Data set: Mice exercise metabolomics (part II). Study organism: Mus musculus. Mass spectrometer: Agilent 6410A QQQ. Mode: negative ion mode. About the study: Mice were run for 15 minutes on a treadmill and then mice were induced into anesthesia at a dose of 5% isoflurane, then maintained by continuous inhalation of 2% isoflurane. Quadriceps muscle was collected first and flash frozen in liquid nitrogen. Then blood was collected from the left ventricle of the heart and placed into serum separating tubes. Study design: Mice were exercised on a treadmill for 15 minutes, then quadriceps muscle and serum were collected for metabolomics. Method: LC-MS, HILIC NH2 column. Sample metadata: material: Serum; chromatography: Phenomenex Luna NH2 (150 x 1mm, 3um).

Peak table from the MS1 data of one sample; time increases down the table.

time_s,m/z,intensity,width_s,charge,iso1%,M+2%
171,174.956,9.6e2,19,-,-,-
171,329.922,7.2e2,17,-,-,-
172,235.184,1.3e3,12,-,-,-
173,288.912,1.3e3,24,-,-,-
173,694.957,1.2e3,37,-,-,-
174,365.032,1.3e3,21,-,-,-
175,330.974,1.3e3,15,-,-,-
175,257.926,1.0e3,15,-,-,-
175,265.150,9.4e2,15,-,-,-
175,174.959,8.4e2,12,-,-,-
176,644.962,1.3e3,28,-,-,-
177,880.019,8.1e2,50,-,-,-
177,225.085,7.1e2,10,-,-,-
179,594.963,1.1e3,61,-,-,-
179,250.040,1.1e3,14,-,-,-
179,194.989,9.0e2,50,-,-,-
179,331.107,8.1e2,8,-,-,-
179,341.035,8.0e2,53,-,-,-
179,288.068,7.8e2,6,-,-,-
179,347.097,7.3e2,11,-,-,-
180,138.020,8.1e2,54,-,-,-
181,180.992,1.5e3,19,-,-,-
181,330.975,1.3e3,11,-,-,-
182,280.985,1.3e3,17,-,-,-
182,334.150,8.2e2,28,-,-,-
183,544.967,1.3e3,18,-,-,-
183,209.071,1.0e3,21,-,-,-
184,276.937,7.6e2,9,-,-,-
184,195.035,7.5e2,31,-,-,-
185,262.063,1.1e3,25,-,-,-
186,421.227,1.5e3,9,-,-,-
186,344.983,7.6e2,62,-,-,-
187,257.926,1.2e3,49,-,-,-
187,430.976,9.7e2,24,-,-,-
187,331.101,9.0e2,26,-,-,-
189,494.969,1.2e3,51,-,-,-
189,337.208,7.7e2,8,-,-,-
190,325.022,1.2e3,8,-,-,-
191,307.197,1.6e3,8,-,-,-
192,185.157,8.0e2,38,-,-,-
193,230.988,2.1e3,38,-,-,-
193,293.180,1.7e3,8,-,-,-
193,444.979,1.1e3,15,-,-,-
194,389.022,8.5e2,68,-,-,-
194,323.192,7.8e2,10,-,-,-
195,211.064,8.8e2,39,-,-,-
195,277.053,8.2e2,21,-,-,-
196,325.020,1.3e3,7,-,-,-
196,241.219,1.2e3,75,-,-,-
196,326.034,9.3e2,15,-,-,-
196,356.993,7.8e2,29,-,-,-
196,288.067,7.4e2,5,-,-,-
197,180.992,1.6e3,26,-,-,-
197,325.026,1.4e3,28,-,-,-
197,365.032,1.3e3,76,-,-,-
197,209.936,1.1e3,95,-,-,-
197,276.937,7.6e2,17,-,-,-
198,256.239,1.9e3,34,-,-,-
198,262.063,1.2e3,30,-,-,-
198,233.927,7.3e2,28,-,-,-
200,279.165,1.4e3,7,-,-,-
200,235.184,1.2e3,23,-,-,-
200,339.200,8.1e2,10,-,-,-
202,330.978,1.1e3,13,-,-,-
202,250.044,1.1e3,9,-,-,-
202,326.029,8.5e2,7,-,-,-
203,136.938,9.3e2,55,-,-,-
204,209.069,1.2e3,27,-,-,-
204,331.101,9.5e2,19,-,-,-
205,265.150,1.9e3,14,-,-,-
206,314.907,1.4e3,83,-,-,-
206,162.843,9.0e2,6,-,-,-
206,286.103,7.9e2,27,-,-,-
206,174.958,7.4e2,11,-,-,-
207,271.158,9.5e2,20,-,-,-
208,280.985,1.4e3,87,-,-,-
209,332.921,9.3e2,9,-,-,-
210,330.972,1.1e3,5,-,-,-
210,326.036,7.8e2,6,-,-,-
211,129.094,1.2e3,101,-,-,-
211,177.041,1.2e3,36,-,-,-
211,250.042,1.1e3,27,-,-,-
212,806.994,8.9e2,14,-,-,-
214,332.917,1.2e3,15,-,-,-
216,160.845,8.6e2,6,-,-,-
216,297.154,8.3e2,10,-,-,-
217,195.813,2.2e3,116,-,-,-
217,177.044,1.3e3,28,-,-,-
217,225.082,1.1e3,72,-,-,-
217,144.067,8.0e2,8,-,-,-
218,146.026,8.4e2,6,-,-,-
219,316.065,1.3e3,118,-,-,-
219,250.984,8.5e2,46,-,-,-
220,331.920,7.2e2,44,-,-,-
221,325.022,1.6e3,13,-,-,-
221,380.980,8.2e2,10,-,-,-
222,259.924,9.2e2,29,-,-,-
222,234.004,9.0e2,21,-,-,-
222,275.106,7.7e2,9,-,-,-
223,174.959,8.9e2,18,-,-,-
225,394.976,9.6e2,30,-,-,-
225,331.103,9.1e2,8,-,-,-
226,806.989,9.3e2,113,-,-,-
226,136.895,8.1e2,12,-,-,-
228,380.975,9.5e2,32,-,-,-
228,251.037,7.9e2,12,-,-,-
231,330.972,1.0e3,16,-,-,-
232,176.985,7.4e2,24,-,-,-
233,345.091,1.8e3,72,-,-,-
234,347.095,1.1e3,8,-,-,-
236,331.102,1.0e3,16,-,-,-
236,281.249,7.6e2,20,-,-,-
236,173.959,7.5e2,30,-,-,-
237,330.976,1.3e3,70,-,-,-
238,325.026,1.4e3,18,-,-,-
238,259.924,9.1e2,17,-,-,-
238,281.254,8.2e2,7,-,-,-
239,234.007,7.2e2,14,-,-,-
240,332.918,1.2e3,68,-,-,-
240,276.053,1.1e3,37,-,-,-
240,244.986,7.7e2,10,-,-,-
241,251.097,2.0e3,12,-,-,-
241,286.107,1.0e3,26,-,-,-
241,257.924,8.5e2,8,-,-,-
242,211.065,1.0e3,55,-,-,-
242,314.908,1.0e3,17,-,-,-
242,347.090,9.6e2,35,-,-,-
242,135.973,8.9e2,40,-,-,-
242,331.923,8.9e2,9,-,-,-
243,286.104,9.8e2,50,-,-,-
243,418.082,7.3e2,15,-,-,-
244,430.976,8.5e2,14,-,-,-
245,115.079,1.6e3,16,-,-,-
245,250.984,8.3e2,12,-,-,-
247,356.994,7.6e2,22,-,-,-
248,262.066,1.0e3,11,-,-,-
249,326.033,1.1e3,61,-,-,-
249,880.024,1.0e3,41,-,-,-
249,244.985,7.3e2,5,-,-,-
249,388.131,7.2e2,33,-,-,-
250,271.087,1.5e3,167,-,-,-
250,341.036,7.3e2,29,-,-,-
251,195.035,7.6e2,5,-,-,-
252,262.064,1.3e3,126,-,-,-
252,494.971,9.9e2,17,-,-,-
252,271.156,7.2e2,8,-,-,-
253,325.021,1.5e3,35,-,-,-
253,194.990,9.0e2,8,-,-,-
253,275.110,7.2e2,9,-,-,-
254,241.219,1.4e3,25,-,-,-
254,435.085,8.0e2,125,-,-,-
254,174.959,7.8e2,10,-,-,-
255,330.084,1.3e3,88,-,-,-
255,334.148,7.4e2,26,-,-,-
256,331.098,1.1e3,12,-,-,-
257,649.075,8.7e2,69,1,39,-
258,160.841,1.0e3,6,-,-,-
258,251.035,7.9e2,7,-,-,-
259,209.069,1.3e3,74,-,-,-
260,288.911,1.5e3,74,-,-,-
260,257.927,1.1e3,68,-,-,-
260,288.070,1.0e3,59,-,-,-
260,341.033,7.3e2,24,-,-,-
261,280.987,1.2e3,10,-,-,-
262,143.109,2.1e3,121,-,-,-
262,330.084,1.2e3,16,-,-,-
262,347.091,8.3e2,21,-,-,-
262,174.957,8.0e2,46,-,-,-
263,234.925,7.6e2,26,-,-,-
263,331.921,7.3e2,15,-,-,-
264,141.019,2.0e3,235,-,-,-
264,276.050,1.1e3,5,-,-,-
265,235.181,1.1e3,8,-,-,-
265,388.134,7.2e2,58,-,-,-
266,332.081,7.3e2,10,-,-,-
268,331.105,1.1e3,18,-,-,-
268,794.949,8.6e2,73,-,-,-
269,195.039,7.2e2,25,-,-,-
270,177.043,1.5e3,47,-,-,-
270,194.988,8.7e2,37,-,-,-
273,130.994,2.0e3,67,-,-,-
273,594.966,8.2e2,12,-,-,-
273,388.821,7.8e2,66,-,-,-
274,271.157,9.9e2,24,-,-,-
274,644.960,8.8e2,113,-,-,-
275,230.989,1.5e3,10,-,-,-
276,162.841,1.0e3,81,-,-,-
276,331.919,8.0e2,21,-,-,-
276,394.974,8.0e2,9,-,-,-
277,345.091,1.8e3,77,-,-,-
277,329.094,1.4e3,158,-,-,-
278,235.183,1.4e3,47,-,-,-
278,275.109,7.8e2,24,-,-,-
279,326.030,9.4e2,11,-,-,-
280,225.080,9.8e2,7,-,-,-
280,313.909,8.4e2,53,-,-,-
281,330.083,1.1e3,61,-,-,-
281,146.026,7.4e2,33,-,-,-
282,331.106,1.1e3,8,-,-,-
282,347.091,8.4e2,21,-,-,-
283,336.899,1.1e3,114,-,-,-
283,233.926,9.0e2,52,-,-,-
284,225.083,8.1e2,8,-,-,-
285,234.923,9.4e2,16,-,-,-
286,265.150,8.3e2,49,-,-,-
288,115.078,1.9e3,133,-,-,-
288,326.036,1.4e3,8,-,-,-
288,144.068,9.6e2,31,-,-,-
289,276.052,8.0e2,16,-,-,-
289,480.968,7.9e2,17,-,-,-
290,250.043,1.1e3,61,-,-,-
291,195.037,8.3e2,15,-,-,-
292,199.805,1.1e3,13,-,-,-
293,325.022,2.0e3,39,-,-,-
293,225.080,9.8e2,15,-,-,-
293,380.978,8.7e2,59,-,-,-
293,288.070,8.3e2,22,-,-,-
294,241.216,1.0e3,11,-,-,-
294,334.147,7.7e2,6,-,-,-
295,339.036,1.6e3,52,-,-,-
296,326.031,1.2e3,13,-,-,-
296,331.099,1.0e3,12,-,-,-
297,316.063,1.1e3,30,-,-,-
297,284.267,8.1e2,9,-,-,-
298,199.172,2.1e3,37,-,-,-
299,344.982,7.3e2,29,-,-,-
300,209.936,1.4e3,59,-,-,-
301,177.045,1.4e3,28,-,-,-
301,594.965,1.1e3,53,-,-,-
301,250.983,7.6e2,29,-,-,-
302,143.109,2.0e3,109,-,-,-
302,330.975,1.2e3,80,-,-,-
303,162.843,9.5e2,20,-,-,-
304,180.992,1.6e3,79,-,-,-
304,211.068,8.6e2,11,-,-,-
305,380.976,8.8e2,53,-,-,-
306,250.045,1.2e3,15,-,-,-
307,227.204,1.4e3,26,-,-,-
307,259.922,7.3e2,63,-,-,-
308,263.058,2.2e3,10,-,-,-
308,316.066,1.2e3,15,-,-,-
308,276.053,1.1e3,47,-,-,-
308,253.020,7.9e2,16,-,-,-
308,173.960,7.4e2,69,-,-,-
309,544.968,1.1e3,144,-,-,-
310,241.221,1.2e3,29,-,-,-
310,284.270,1.1e3,33,-,-,-
310,347.092,9.6e2,22,-,-,-
310,233.002,7.8e2,8,-,-,-
311,135.973,8.2e2,26,-,-,-
313,185.156,8.2e2,33,-,-,-
314,705.995,7.9e2,38,-,-,-
315,325.024,1.5e3,14,-,-,-
315,394.978,8.6e2,113,-,-,-
316,192.072,8.4e2,36,-,-,-
317,365.033,1.3e3,92,1,25,-
317,194.991,9.2e2,21,-,-,-
318,195.810,1.9e3,8,-,-,-
319,174.955,8.0e2,19,-,-,-
320,356.998,9.9e2,39,-,-,-
321,331.100,1.1e3,6,-,-,-
321,275.108,7.9e2,15,-,-,-
322,235.183,1.1e3,62,-,-,-
322,326.034,1.0e3,13,-,-,-
322,265.148,8.1e2,8,-,-,-
322,195.035,7.6e2,11,-,-,-
323,211.065,1.1e3,66,-,-,-
323,331.920,9.2e2,38,-,-,-
325,209.068,1.3e3,18,-,-,-
325,494.971,8.8e2,49,-,-,-
326,325.023,2.0e3,55,-,-,-
326,129.093,1.1e3,45,-,-,-
326,225.080,1.1e3,34,-,-,-
327,284.269,1.1e3,36,-,-,-
328,345.091,2.1e3,67,-,-,-
328,136.937,1.0e3,119,-,-,-
328,444.976,8.3e2,33,-,-,-
328,135.973,8.0e2,42,-,-,-
329,227.203,1.5e3,36,-,-,-
329,334.151,7.4e2,13,-,-,-
330,339.035,1.4e3,57,-,-,-
330,265.152,8.5e2,7,-,-,-
331,880.021,8.1e2,56,-,-,-
332,135.970,7.2e2,6,-,-,-
334,177.042,1.1e3,21,-,-,-
334,162.841,1.1e3,54,-,-,-
335,209.936,1.2e3,64,-,-,-
336,288.070,1.0e3,28,-,-,-
337,234.005,9.9e2,39,-,-,-
337,331.107,9.4e2,13,-,-,-
337,250.982,8.5e2,47,-,-,-
337,341.035,7.4e2,44,-,-,-
340,177.045,1.3e3,14,-,-,-
340,277.052,7.4e2,14,-,-,-
341,209.071,1.2e3,50,-,-,-
341,253.013,7.3e2,17,-,-,-
342,195.812,2.2e3,67,-,-,-
343,329.097,1.2e3,27,-,-,-
344,250.043,1.2e3,57,-,-,-
344,276.055,9.4e2,16,-,-,-
344,262.061,9.2e2,8,-,-,-
345,314.908,1.0e3,105,-,-,-
345,241.219,9.1e2,28,-,-,-
345,174.958,9.0e2,21,-,-,-
345,332.921,8.7e2,7,-,-,-
346,233.926,1.1e3,42,-,-,-
346,92.930,7.1e2,60,-,-,-
347,271.159,8.8e2,52,-,-,-
348,594.963,8.0e2,40,-,-,-
348,261.134,7.9e2,12,-,-,-
348,265.153,7.2e2,11,-,-,-
350,177.041,1.2e3,14,-,-,-
350,388.133,7.7e2,74,-,-,-
352,257.925,1.2e3,16,-,-,-
352,146.026,7.2e2,16,-,-,-
353,288.073,8.7e2,12,-,-,-
354,130.994,2.1e3,87,-,-,-
354,160.844,1.0e3,27,-,-,-
354,347.095,8.4e2,26,-,-,-
355,316.063,1.2e3,35,-,-,-
356,199.172,1.5e3,66,-,-,-
356,284.268,9.8e2,26,-,-,-
356,194.989,9.0e2,61,-,-,-
356,334.153,7.3e2,25,-,-,-
357,794.950,7.5e2,57,-,-,-
357,806.997,7.3e2,13,-,-,-
358,365.030,1.1e3,29,-,-,-
358,225.082,1.0e3,33,-,-,-
358,234.923,7.9e2,11,-,-,-
359,227.203,1.3e3,13,-,-,-
359,241.219,9.0e2,20,-,-,-
360,288.911,1.8e3,117,-,-,-
360,211.066,1.0e3,31,-,-,-
361,316.066,1.1e3,8,-,-,-
361,336.900,1.0e3,59,-,-,-
361,129.096,7.6e2,7,-,-,-
362,394.973,7.9e2,19,-,-,-
362,388.823,7.3e2,20,-,-,-
363,174.958,8.0e2,25,-,-,-
364,235.182,1.2e3,21,-,-,-
364,262.063,1.1e3,7,-,-,-
364,275.109,9.3e2,25,-,-,-
364,347.093,8.5e2,4,-,-,-
364,190.017,8.5e2,4,-,-,-
364,356.994,8.0e2,46,-,-,-
366,195.035,8.9e2,44,-,-,-
366,649.074,7.6e2,58,1,43,-
367,121.031,1.5e3,25,-,-,-
368,250.982,9.3e2,10,-,-,-
370,331.103,1.2e3,22,-,-,-
370,380.977,7.6e2,28,-,-,-
370,341.038,7.2e2,16,-,-,-
371,256.238,1.9e3,107,-,-,-
371,276.051,1.1e3,18,-,-,-
371,286.104,9.3e2,71,-,-,-
372,327.020,8.8e2,20,-,-,-
372,430.971,7.3e2,17,-,-,-
373,208.073,2.2e3,23,-,-,-
374,194.908,1.4e3,72,-,-,-
374,262.065,1.0e3,6,-,-,-
375,180.991,1.5e3,67,-,-,-
376,312.910,1.9e3,34,-,-,-
376,209.068,1.2e3,15,-,-,-
376,121.032,1.1e3,11,-,-,-
376,288.068,8.8e2,23,-,-,-
377,329.094,1.2e3,17,-,-,-
377,194.906,1.1e3,7,-,-,-
378,234.923,8.0e2,19,-,-,-
379,326.031,1.2e3,59,-,-,-
379,241.220,9.7e2,13,-,-,-
379,277.051,8.3e2,20,-,-,-
380,230.986,1.3e3,8,-,-,-
380,160.843,9.6e2,20,-,-,-
380,331.105,9.3e2,12,-,-,-
382,136.894,1.0e3,32,-,-,-
382,234.003,7.5e2,9,-,-,-
382,261.134,8.1e2,7,-,-,-
382,268.156,7.9e2,8,-,-,-
384,312.916,2.0e3,6,-,-,-
384,195.820,1.6e3,6,-,-,-
384,162.849,9.9e2,6,-,-,-
384,444.984,8.8e2,10,-,-,-
384,644.967,7.9e2,9,-,-,-
384,275.107,7.5e2,9,-,-,-
386,330.927,2.0e3,9,-,-,-
386,345.098,1.6e3,6,-,-,-
386,177.049,9.3e2,5,-,-,-
386,234.933,7.4e2,5,-,-,-
386,271.095,1.3e3,6,-,-,-
386,288.075,1.0e3,8,-,-,-
386,235.191,1.0e3,6,-,-,-
386,199.814,9.7e2,6,-,-,-
386,314.916,8.2e2,6,-,-,-
387,274.061,2.1e3,6,1,23,-
387,329.100,1.2e3,9,-,-,-
387,339.043,1.2e3,6,-,-,-
387,744.954,9.9e2,104,-,-,-
387,280.993,9.2e2,8,-,-,-
387,241.227,8.0e2,6,-,-,-
387,544.973,7.6e2,9,-,-,-
